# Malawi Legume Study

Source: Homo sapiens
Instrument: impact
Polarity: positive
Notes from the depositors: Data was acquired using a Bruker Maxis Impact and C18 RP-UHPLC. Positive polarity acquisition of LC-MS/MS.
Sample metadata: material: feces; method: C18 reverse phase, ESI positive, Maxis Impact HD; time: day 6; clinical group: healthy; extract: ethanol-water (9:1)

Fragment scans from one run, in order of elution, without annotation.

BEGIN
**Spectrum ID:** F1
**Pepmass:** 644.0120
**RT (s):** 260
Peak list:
moz:116.069 y:6
moz:203.136 y:6
moz:261.078 y:5
moz:273.906 y:6
moz:295.224 y:7
moz:305.245 y:6
moz:321.255 y:5
moz:326.149 y:6
moz:347.961 y:5
moz:355.147 y:5
moz:360.859 y:6
moz:412.825 y:6
moz:446.992 y:5
moz:526.227 y:6
moz:529.221 y:12
moz:547.669 y:6
moz:641.632 y:6
moz:644.014 y:100
END

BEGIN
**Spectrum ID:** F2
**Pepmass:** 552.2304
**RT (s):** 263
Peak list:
moz:130.045 y:7
moz:237.080 y:9
moz:269.106 y:10
moz:395.231 y:10
moz:404.263 y:7
moz:413.238 y:65
moz:431.247 y:29
moz:432.242 y:9
moz:450.260 y:8
moz:451.977 y:7
moz:491.849 y:7
moz:493.199 y:19
moz:494.188 y:11
moz:511.199 y:19
moz:512.213 y:21
moz:529.210 y:100
moz:530.215 y:26
moz:531.250 y:14
END

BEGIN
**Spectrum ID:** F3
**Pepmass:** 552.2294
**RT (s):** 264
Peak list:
moz:269.108 y:6
moz:319.251 y:4
moz:395.223 y:10
moz:413.233 y:23
moz:431.246 y:14
moz:460.513 y:5
moz:493.139 y:5
moz:493.199 y:25
moz:495.190 y:5
moz:497.331 y:4
moz:511.205 y:32
moz:512.220 y:7
moz:529.214 y:100
moz:530.215 y:23
moz:531.207 y:7
moz:532.369 y:6
moz:548.230 y:5
moz:549.298 y:4
END

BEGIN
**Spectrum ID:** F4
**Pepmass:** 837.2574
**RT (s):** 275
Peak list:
moz:110.926 y:7
moz:207.140 y:8
moz:213.163 y:8
moz:355.265 y:44
moz:365.120 y:14
moz:373.277 y:36
moz:374.262 y:8
moz:426.325 y:15
moz:429.233 y:8
moz:431.279 y:100
moz:432.283 y:42
moz:450.294 y:9
moz:583.172 y:10
moz:597.601 y:7
moz:817.578 y:7
moz:827.721 y:8
moz:832.054 y:8
moz:837.255 y:53
END

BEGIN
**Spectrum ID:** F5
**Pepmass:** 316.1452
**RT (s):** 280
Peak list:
moz:106.038 y:6
moz:121.085 y:6
moz:136.114 y:6
moz:149.062 y:100
moz:150.065 y:8
moz:151.119 y:7
moz:180.100 y:16
moz:202.077 y:9
moz:224.058 y:5
moz:225.136 y:8
moz:225.172 y:7
moz:251.964 y:6
moz:254.213 y:5
moz:266.988 y:5
moz:274.180 y:9
moz:275.041 y:7
moz:279.110 y:7
moz:316.149 y:7
END

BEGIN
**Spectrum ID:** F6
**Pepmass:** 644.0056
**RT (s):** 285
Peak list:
moz:167.017 y:9
moz:218.153 y:8
moz:218.207 y:11
moz:253.196 y:7
moz:296.954 y:7
moz:329.934 y:6
moz:333.179 y:6
moz:336.994 y:7
moz:350.194 y:6
moz:357.280 y:7
moz:384.958 y:8
moz:457.985 y:6
moz:503.044 y:7
moz:570.088 y:7
moz:602.922 y:6
moz:623.652 y:11
moz:639.375 y:6
moz:644.008 y:100
END

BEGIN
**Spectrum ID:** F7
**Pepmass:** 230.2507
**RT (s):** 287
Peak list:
moz:142.973 y:4
moz:189.013 y:5
moz:196.122 y:7
moz:202.961 y:6
moz:211.120 y:4
moz:212.236 y:10
moz:213.086 y:4
moz:224.048 y:6
moz:228.291 y:4
moz:230.248 y:100
END

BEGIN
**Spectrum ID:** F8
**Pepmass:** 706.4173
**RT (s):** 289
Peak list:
moz:115.039 y:9
moz:136.972 y:10
moz:146.052 y:10
moz:155.094 y:13
moz:184.072 y:10
moz:222.043 y:14
moz:245.137 y:15
moz:253.005 y:13
moz:271.109 y:9
moz:292.953 y:9
moz:310.167 y:12
moz:377.093 y:10
moz:455.236 y:9
moz:574.989 y:14
moz:643.967 y:10
moz:644.015 y:56
moz:645.011 y:10
moz:706.412 y:100
END

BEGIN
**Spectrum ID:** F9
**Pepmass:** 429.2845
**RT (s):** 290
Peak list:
moz:140.986 y:6
moz:195.060 y:6
moz:195.120 y:10
moz:211.135 y:6
moz:240.108 y:5
moz:253.206 y:6
moz:255.191 y:6
moz:262.832 y:6
moz:265.089 y:6
moz:279.167 y:6
moz:287.872 y:7
moz:291.163 y:6
moz:319.229 y:6
moz:320.377 y:7
moz:385.248 y:6
moz:413.314 y:7
moz:427.107 y:12
moz:429.286 y:100
END

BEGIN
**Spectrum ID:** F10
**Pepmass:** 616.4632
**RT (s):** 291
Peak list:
moz:204.972 y:61
moz:243.944 y:97
moz:245.935 y:98
moz:246.922 y:63
moz:247.932 y:85
moz:274.931 y:70
moz:285.953 y:60
moz:287.949 y:72
moz:289.940 y:45
moz:290.929 y:55
moz:311.951 y:44
moz:329.967 y:44
moz:331.957 y:52
moz:393.972 y:60
moz:455.989 y:85
moz:477.986 y:78
moz:540.004 y:100
moz:616.471 y:59
END

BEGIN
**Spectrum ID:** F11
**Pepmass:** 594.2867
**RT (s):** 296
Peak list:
moz:123.120 y:12
moz:146.061 y:24
moz:180.102 y:47
moz:182.158 y:14
moz:183.160 y:11
moz:203.085 y:12
moz:210.154 y:19
moz:236.110 y:21
moz:283.120 y:15
moz:303.166 y:26
moz:343.163 y:100
moz:384.158 y:16
moz:385.155 y:15
moz:466.222 y:12
moz:561.006 y:18
moz:575.333 y:11
moz:591.323 y:65
moz:592.338 y:25
END

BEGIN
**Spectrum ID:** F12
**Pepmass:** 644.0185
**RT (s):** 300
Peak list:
moz:164.917 y:53
moz:201.149 y:55
moz:233.080 y:62
moz:239.011 y:64
moz:287.215 y:59
moz:293.157 y:100
moz:337.094 y:66
moz:338.838 y:77
moz:362.797 y:57
moz:370.986 y:53
moz:397.974 y:49
moz:425.463 y:53
moz:485.157 y:53
moz:534.909 y:60
moz:545.834 y:51
moz:568.431 y:51
moz:582.023 y:66
moz:642.374 y:55
END
